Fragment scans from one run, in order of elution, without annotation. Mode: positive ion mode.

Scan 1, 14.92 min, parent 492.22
high, over 25%: 353.11 457.19 | mid, 5 to 25%: 215.08 257.11 293.14 335.07 415.27 475.06 | low, up to 5%: 233.13 275.04

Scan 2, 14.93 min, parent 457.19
high, over 25%: 171.08 215.06 233.18 275.09 335.13 397.19 | mid, 5 to 25%: 172.98 187.10 257.16 293.14

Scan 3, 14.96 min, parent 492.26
high, over 25%: 353.13 457.18 | mid, 5 to 25%: 215.07 257.11 293.17 335.06 415.17 475.06 | low, up to 5%: 233.16 275.12

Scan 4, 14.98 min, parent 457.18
high, over 25%: 170.97 215.05 233.19 275.18 397.35 | mid, 5 to 25%: 197.09 257.19 293.06 335.25 415.15

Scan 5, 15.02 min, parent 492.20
high, over 25%: 339.19 415.13 | mid, 5 to 25%: 357.01 397.12 457.20 | low, up to 5%: 215.20 233.06 293.19 353.08 475.06

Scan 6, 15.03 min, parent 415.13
high, over 25%: 175.06 215.17 233.16 293.13 | mid, 5 to 25%: 153.02 191.12 251.14 275.05 279.15 397.22

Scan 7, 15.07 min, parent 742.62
high, over 25%: 657.49 675.52 | mid, 5 to 25%: 449.35 639.50 | low, up to 5%: 407.28 461.42 689.46 707.37

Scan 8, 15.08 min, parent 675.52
high, over 25%: 639.61 657.53 | mid, 5 to 25%: 449.34 461.34 515.40 621.59 | low, up to 5%: 265.25 387.20 405.30 603.56

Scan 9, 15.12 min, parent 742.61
high, over 25%: 657.50 675.50 | mid, 5 to 25%: 449.39 639.57 | low, up to 5%: 461.44 689.52 707.36

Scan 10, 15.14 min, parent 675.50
high, over 25%: 639.59 657.55 | mid, 5 to 25%: 449.40 461.41 515.46 621.50 | low, up to 5%: 265.09 405.30 497.43 603.58

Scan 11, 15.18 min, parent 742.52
high, over 25%: 657.48 675.49 | mid, 5 to 25%: 449.34 639.50 | low, up to 5%: 349.29 407.45 461.44 689.46

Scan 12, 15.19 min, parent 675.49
high, over 25%: 639.61 657.50 | mid, 5 to 25%: 265.22 449.32 461.48 515.49 621.53 | low, up to 5%: 405.40 487.52 603.66

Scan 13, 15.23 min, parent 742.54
high, over 25%: 657.56 675.49 | mid, 5 to 25%: 449.41 639.59 | low, up to 5%: 461.34 689.46 707.45

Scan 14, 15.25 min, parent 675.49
high, over 25%: 639.60 657.58 | mid, 5 to 25%: 405.19 449.38 461.51 515.39 621.58 | low, up to 5%: 265.22 497.43 603.57

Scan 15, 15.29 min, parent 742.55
high, over 25%: 657.51 675.48 | mid, 5 to 25%: 449.33 639.58 | low, up to 5%: 461.35 689.48 707.47

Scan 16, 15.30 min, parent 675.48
high, over 25%: 639.60 657.52 | mid, 5 to 25%: 265.12 405.30 449.37 461.41 515.34 621.56 | low, up to 5%: 387.37 603.59

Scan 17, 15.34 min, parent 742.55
high, over 25%: 657.49 675.49 | mid, 5 to 25%: 449.34 639.56 | low, up to 5%: 461.41 689.47 707.32

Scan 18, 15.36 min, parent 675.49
high, over 25%: 639.61 657.62 | mid, 5 to 25%: 265.17 405.36 449.32 461.40 515.44 603.56 621.59 | low, up to 5%: 431.30

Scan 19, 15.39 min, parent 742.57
high, over 25%: 657.49 675.49 | mid, 5 to 25%: 449.39 639.51 | low, up to 5%: 407.36 461.45 621.56 689.47 707.41

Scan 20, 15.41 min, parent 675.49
high, over 25%: 639.61 657.51 | mid, 5 to 25%: 405.39 449.41 461.36 515.52 621.52 | low, up to 5%: 265.14 331.34 431.31

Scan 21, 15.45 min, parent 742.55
high, over 25%: 657.61 675.47 | mid, 5 to 25%: 449.44 639.47 | low, up to 5%: 407.38 461.44 621.61 689.59 707.45

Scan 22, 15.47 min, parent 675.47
high, over 25%: 639.53 657.57 | mid, 5 to 25%: 265.21 405.25 449.33 461.36 621.55 | low, up to 5%: 497.34 515.41 603.58

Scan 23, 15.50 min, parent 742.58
high, over 25%: 657.50 675.49 | mid, 5 to 25%: 449.43 461.38 639.49 | low, up to 5%: 407.35 621.53 689.52 707.43

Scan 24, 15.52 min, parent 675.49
high, over 25%: 657.52 | mid, 5 to 25%: 449.33 461.40 515.47 621.44 639.52 | low, up to 5%: 265.14 405.36 497.44 603.55

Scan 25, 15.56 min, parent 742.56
high, over 25%: 657.51 675.48 | mid, 5 to 25%: 449.42 461.38 639.51 | low, up to 5%: 407.30 621.63 689.40

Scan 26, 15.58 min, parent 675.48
high, over 25%: 639.51 657.51 | mid, 5 to 25%: 405.35 449.38 461.43 621.56 | low, up to 5%: 265.24 431.43 497.52 515.58

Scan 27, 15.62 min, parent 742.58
high, over 25%: 657.51 675.51 | mid, 5 to 25%: 449.36 461.45 639.57 | low, up to 5%: 349.29 621.53 689.47 693.58 707.45

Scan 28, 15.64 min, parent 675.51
high, over 25%: 639.51 657.59 | mid, 5 to 25%: 449.46 461.46 515.37 621.57 | low, up to 5%: 265.30 405.37 431.40 603.54

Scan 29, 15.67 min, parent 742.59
high, over 25%: 657.50 675.50 | mid, 5 to 25%: 449.41 461.36 639.50 | low, up to 5%: 349.30 621.58 689.49 693.55 707.55

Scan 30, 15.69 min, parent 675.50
high, over 25%: 639.58 657.61 | mid, 5 to 25%: 405.40 449.47 461.40 515.46 621.63 | low, up to 5%: 265.26 331.31 349.21

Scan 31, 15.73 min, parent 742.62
high, over 25%: 657.51 675.46 | mid, 5 to 25%: 449.34 461.45 639.50 | low, up to 5%: 349.23 407.40 621.61 689.52

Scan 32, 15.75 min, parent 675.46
high, over 25%: 639.59 657.54 | mid, 5 to 25%: 449.42 461.47 515.53 621.54 | low, up to 5%: 265.25 405.36 497.45 513.40

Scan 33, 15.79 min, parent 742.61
high, over 25%: 657.54 675.49 | mid, 5 to 25%: 449.35 461.42 639.58 | low, up to 5%: 621.58 689.63 707.30

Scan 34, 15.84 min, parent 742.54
high, over 25%: 657.50 675.47 | mid, 5 to 25%: 449.33 461.44 639.59 | low, up to 5%: 531.20 621.58 689.46

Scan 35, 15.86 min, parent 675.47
high, over 25%: 639.49 657.58 | mid, 5 to 25%: 449.25 461.41 621.61 | low, up to 5%: 265.24 405.37 497.49 515.46 603.52

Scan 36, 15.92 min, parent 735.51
high, over 25%: 277.29 321.27 623.44 647.57 | mid, 5 to 25%: 233.35 255.10 299.21 353.23 603.58 691.42

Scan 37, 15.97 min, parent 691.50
high, over 25%: 265.19 277.27 309.29 321.24 579.45 603.52 647.46 | mid, 5 to 25%: 233.15 343.28 353.18

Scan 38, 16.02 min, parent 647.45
high, over 25%: 277.26 535.50 603.46 | mid, 5 to 25%: 233.26 265.24 299.24 309.25 321.24 323.24 559.38

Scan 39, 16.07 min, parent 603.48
high, over 25%: 233.29 277.28 321.27 491.38 515.55 559.51 | mid, 5 to 25%: 221.18 279.18 299.19 403.33

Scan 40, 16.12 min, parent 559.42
high, over 25%: 277.27 321.16 447.34 | mid, 5 to 25%: 233.18 235.12 255.22 359.22 403.34 471.49 515.38

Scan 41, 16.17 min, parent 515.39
high, over 25%: 277.26 321.29 403.38 | mid, 5 to 25%: 176.96 208.98 233.24 315.22 359.33 | low, up to 5%: 165.02 303.33

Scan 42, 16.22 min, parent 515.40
high, over 25%: 321.20 403.25 | mid, 5 to 25%: 177.04 209.10 233.17 277.25 279.20 315.24 359.19 471.35

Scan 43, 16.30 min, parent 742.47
high, over 25%: 657.50 675.49 | mid, 5 to 25%: 449.34 461.33 639.53 | low, up to 5%: 621.60 689.64 707.48

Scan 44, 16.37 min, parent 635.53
high, over 25%: 221.17 265.15 309.23 353.28 397.31 415.34 503.40 547.46 591.59 | mid, 5 to 25%: 327.44

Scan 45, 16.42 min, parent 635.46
high, over 25%: 221.13 264.93 309.15 353.30 371.23 397.24 415.31 503.47 547.49 591.53

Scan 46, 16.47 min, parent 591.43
high, over 25%: 177.02 221.02 265.08 309.24 353.27 459.41 503.39 547.52 | mid, 5 to 25%: 397.39 441.40

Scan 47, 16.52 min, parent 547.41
high, over 25%: 177.01 221.09 265.16 309.23 353.34 371.29 415.47 441.35 459.32 503.43

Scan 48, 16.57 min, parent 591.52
high, over 25%: 177.06 221.11 265.21 309.11 353.29 397.28 415.23 459.49 503.47 547.44

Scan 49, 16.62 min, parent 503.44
high, over 25%: 176.92 221.14 265.15 309.18 353.28 415.39 459.40 | mid, 5 to 25%: 283.24 327.35 397.30

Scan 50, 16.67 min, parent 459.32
high, over 25%: 132.97 176.98 221.11 265.19 309.21 371.37 415.32 | mid, 5 to 25%: 327.30 353.33 441.31

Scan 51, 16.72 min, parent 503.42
high, over 25%: 177.05 221.10 265.17 309.24 353.34 371.28 397.31 415.38 459.32 485.34

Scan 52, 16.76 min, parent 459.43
high, over 25%: 132.98 176.98 221.04 265.21 309.22 327.32 353.27 371.27 415.34 | mid, 5 to 25%: 441.36

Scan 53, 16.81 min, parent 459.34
high, over 25%: 132.91 176.96 221.14 265.12 309.20 353.25 371.34 415.39 441.32 | mid, 5 to 25%: 327.39

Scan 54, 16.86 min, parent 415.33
high, over 25%: 132.98 177.03 221.07 265.15 309.25 327.24 371.36 | mid, 5 to 25%: 223.08 283.26 397.36

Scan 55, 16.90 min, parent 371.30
high, over 25%: 132.93 177.05 221.10 265.18 283.22 327.30 | mid, 5 to 25%: 239.09 309.19 353.20 | low, up to 5%: 195.11

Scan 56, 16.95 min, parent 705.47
high, over 25%: 291.23 335.28 617.54 661.58 | mid, 5 to 25%: 247.30 299.29 343.33 353.30 485.33 573.41

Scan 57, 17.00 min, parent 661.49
high, over 25%: 291.31 335.22 535.47 617.44 | mid, 5 to 25%: 235.23 247.12 309.11 317.35 441.33 573.45

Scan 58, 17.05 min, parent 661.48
high, over 25%: 291.32 335.28 535.42 573.43 617.52 | mid, 5 to 25%: 220.98 235.16 247.27 317.24 529.35

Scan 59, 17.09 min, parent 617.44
high, over 25%: 247.12 291.29 335.36 491.41 529.39 573.47 | mid, 5 to 25%: 279.16 299.27 309.13 317.26

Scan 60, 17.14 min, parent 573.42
high, over 25%: 291.30 447.33 | mid, 5 to 25%: 221.16 235.19 247.25 255.18 335.25 359.29 485.48 529.47

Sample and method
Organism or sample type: Celastrus orbiculatus
Instrument: Thermo LTQ
Study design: Fractions and isolated compounds from Celastrus orbiculatus were analysed by mass spectrometry, focusing on dihydroagarofuran sesquiterpenoids. No comparison between experimental groups is defined.
Study: 20200424 Celastrace orbiculatus CBNU
Keywords: Dihydroagarofuran
